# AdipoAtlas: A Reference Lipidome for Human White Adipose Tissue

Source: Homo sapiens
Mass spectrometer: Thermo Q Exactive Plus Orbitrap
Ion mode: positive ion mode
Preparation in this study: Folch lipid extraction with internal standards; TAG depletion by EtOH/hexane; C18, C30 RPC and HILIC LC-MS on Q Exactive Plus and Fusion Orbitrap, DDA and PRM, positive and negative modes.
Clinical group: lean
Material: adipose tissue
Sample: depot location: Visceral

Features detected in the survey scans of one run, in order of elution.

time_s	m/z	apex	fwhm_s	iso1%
258	214.085	4.3e5	9	-
259	378.746	2.9e5	9	-
260	705.563	3.1e5	11	-
260	153.114	8.4e5	4	-
260	596.437	4.2e5	7	-
260	214.095	3.7e5	9	-
261	341.353	3.2e5	6	-
261	302.196	1.1e6	16	-
261	732.591	2.8e5	13	70
262	411.234	2.3e6	12	18
262	689.456	1.4e6	41	80
262	740.464	9.9e5	22	-
262	365.244	8.9e5	6	23
262	704.561	5.8e5	12	-
262	703.973	4.6e5	19	-
262	634.431	4.4e5	21	-
262	655.905	3.6e5	9	-
262	798.470	2.4e5	50	-
262	493.248	1.1e6	11	-
262	654.430	9.5e5	51	-
262	692.524	4.2e5	9	33
262	256.300	3.7e5	5	-
263	471.266	1.5e6	13	17
263	677.918	4.3e5	31	-
263	229.191	5.2e5	6	-
263	214.084	4.2e5	3	-
264	216.086	2.9e6	189	-
264	634.765	3.8e5	29	-
264	342.337	2.4e5	5	-
265	160.974	3.3e5	139	-
265	324.207	3.0e5	199	-
265	255.110	2.6e5	14	-
266	325.228	1.1e6	5	21
266	568.406	1.0e6	7	31
266	214.085	4.4e5	8	-
267	381.727	6.1e5	12	-
267	312.326	2.9e5	15	-
267	219.174	1.2e6	9	24
268	658.784	2.4e5	22	-
268	228.269	3.1e5	5	-
269	423.737	7.1e5	22	44
269	353.353	3.4e5	5	35
269	400.379	2.8e6	5	23
269	370.736	1.5e6	18	35
269	313.322	4.8e5	6	25
269	741.468	4.1e5	22	-
269	738.492	3.9e5	34	-
269	413.248	3.9e5	18	-
269	382.228	2.3e5	10	-
270	405.214	2.4e6	12	27
270	177.981	1.8e6	121	-
270	161.968	9.7e5	191	-
270	398.363	4.0e5	6	26
270	214.095	3.8e5	5	-
270	159.031	2.5e5	33	-
271	412.746	7.7e5	22	-
272	386.239	4.9e5	35	-
272	738.994	2.8e5	39	-
273	238.217	4.0e5	5	-
273	192.125	2.8e5	14	-
273	711.971	1.1e6	45	-
273	151.098	7.3e5	2	-
273	153.114	6.4e5	2	-
273	165.114	4.5e5	6	-
273	176.093	2.3e5	17	-
274	377.233	1.5e6	12	37
274	214.084	4.4e5	16	-
275	372.347	2.2e6	6	23
275	204.196	2.0e6	5	14
275	202.000	9.2e5	169	-
275	545.330	6.4e5	7	33
275	325.322	5.9e5	5	27
275	725.485	5.8e5	46	81
275	678.420	2.7e5	28	58
275	368.720	3.3e5	8	-
275	163.969	3.3e5	67	-
275	649.106	3.1e5	22	-
275	190.109	2.9e5	9	-
275	661.425	2.6e5	31	-
275	180.125	2.4e5	10	-
275	167.129	2.4e5	8	-
276	702.910	2.6e5	7	-
276	386.740	2.6e5	15	-
277	760.506	3.3e5	43	-
277	201.976	2.9e5	90	-
277	367.275	3.5e5	5	30
277	465.286	2.8e5	12	-
278	214.085	6.1e5	3	-
278	711.469	1.3e6	45	-
278	658.450	2.9e5	25	-
279	430.389	2.0e6	5	24
279	202.994	1.8e6	179	-
279	158.154	1.2e6	104	-
279	320.958	9.9e5	85	-
279	185.059	7.6e5	94	-
279	676.945	3.9e5	44	-
279	761.007	3.1e5	29	72
280	176.983	1.3e6	189	-
280	158.978	8.4e5	142	-
280	164.967	6.1e5	124	-
